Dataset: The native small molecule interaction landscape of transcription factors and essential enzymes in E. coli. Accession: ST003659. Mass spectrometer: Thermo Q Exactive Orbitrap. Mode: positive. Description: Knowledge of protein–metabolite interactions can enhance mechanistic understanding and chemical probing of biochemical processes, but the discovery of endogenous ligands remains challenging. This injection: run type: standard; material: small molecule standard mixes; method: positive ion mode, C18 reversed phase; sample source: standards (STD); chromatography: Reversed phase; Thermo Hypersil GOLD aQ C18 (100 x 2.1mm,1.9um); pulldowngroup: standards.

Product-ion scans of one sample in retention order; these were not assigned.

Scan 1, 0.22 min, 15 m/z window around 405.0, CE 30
344.886 | 1.00
400.875 | 0.80
356.886 | 0.72
352.848 | 0.35
55.935 | 0.34
51.941 | 0.31
336.802 | 0.30
397.843 | 0.27
402.947 | 0.26
226.893 | 0.25

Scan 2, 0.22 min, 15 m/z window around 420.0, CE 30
384.832 | 1.00
346.850 | 0.57
149.023 | 0.56
71.086 | 0.53
328.842 | 0.53
55.935 | 0.53
416.922 | 0.51
51.941 | 0.44
402.840 | 0.38
352.846 | 0.35

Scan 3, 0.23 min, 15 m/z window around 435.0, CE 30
344.886 | 1.00
418.885 | 0.93
384.832 | 0.92
356.886 | 0.75
400.877 | 0.62
416.921 | 0.56
402.842 | 0.46
429.830 | 0.44
51.941 | 0.43
346.852 | 0.38

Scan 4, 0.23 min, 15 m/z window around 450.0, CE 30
424.776 | 1.00
386.798 | 0.31
362.797 | 0.30
414.793 | 0.28
422.779 | 0.21
418.784 | 0.19
51.941 | 0.17
55.935 | 0.16
444.801 | 0.15
440.824 | 0.15

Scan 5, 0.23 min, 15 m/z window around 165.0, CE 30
90.948 | 1.00
72.081 | 0.79
72.938 | 0.64
123.945 | 0.48
56.943 | 0.41
132.958 | 0.40
136.953 | 0.38
104.964 | 0.37
158.990 | 0.37
111.023 | 0.36

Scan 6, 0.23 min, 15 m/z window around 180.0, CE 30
173.006 | 1.00
125.003 | 0.83
174.985 | 0.64
90.948 | 0.60
132.959 | 0.59
150.951 | 0.54
97.008 | 0.50
72.938 | 0.43
158.990 | 0.39
152.967 | 0.37

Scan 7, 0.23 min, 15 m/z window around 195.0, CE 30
194.966 | 1.00
189.000 | 0.91
184.969 | 0.86
168.974 | 0.71
174.985 | 0.69
177.956 | 0.31
190.957 | 0.27
72.938 | 0.25
90.948 | 0.25
191.940 | 0.23

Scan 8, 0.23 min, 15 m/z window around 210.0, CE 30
196.932 | 1.00
186.948 | 0.18
194.966 | 0.14
168.937 | 0.10
178.971 | 0.10
206.916 | 0.10
203.016 | 0.09
180.937 | 0.08
190.957 | 0.08
208.955 | 0.08

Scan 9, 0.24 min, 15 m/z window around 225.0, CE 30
224.927 | 1.00
222.961 | 0.37
196.932 | 0.25
178.971 | 0.24
84.960 | 0.09
192.911 | 0.06
222.932 | 0.05
206.916 | 0.04
210.920 | 0.03
214.943 | 0.03

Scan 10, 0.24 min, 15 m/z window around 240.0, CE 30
226.893 | 1.00
224.927 | 0.52
208.883 | 0.27
222.961 | 0.15
224.899 | 0.13
180.888 | 0.12
196.932 | 0.11
236.878 | 0.09
178.971 | 0.08
197.891 | 0.07

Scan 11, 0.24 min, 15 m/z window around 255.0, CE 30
222.961 | 1.00
224.927 | 0.82
178.971 | 0.47
240.971 | 0.26
252.922 | 0.24
196.932 | 0.22
55.935 | 0.18
253.880 | 0.17
84.960 | 0.12
237.936 | 0.11

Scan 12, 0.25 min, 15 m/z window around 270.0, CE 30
226.893 | 1.00
224.927 | 0.37
208.883 | 0.37
254.889 | 0.30
264.873 | 0.30
180.888 | 0.19
236.878 | 0.16
55.935 | 0.14
251.914 | 0.13
253.880 | 0.12
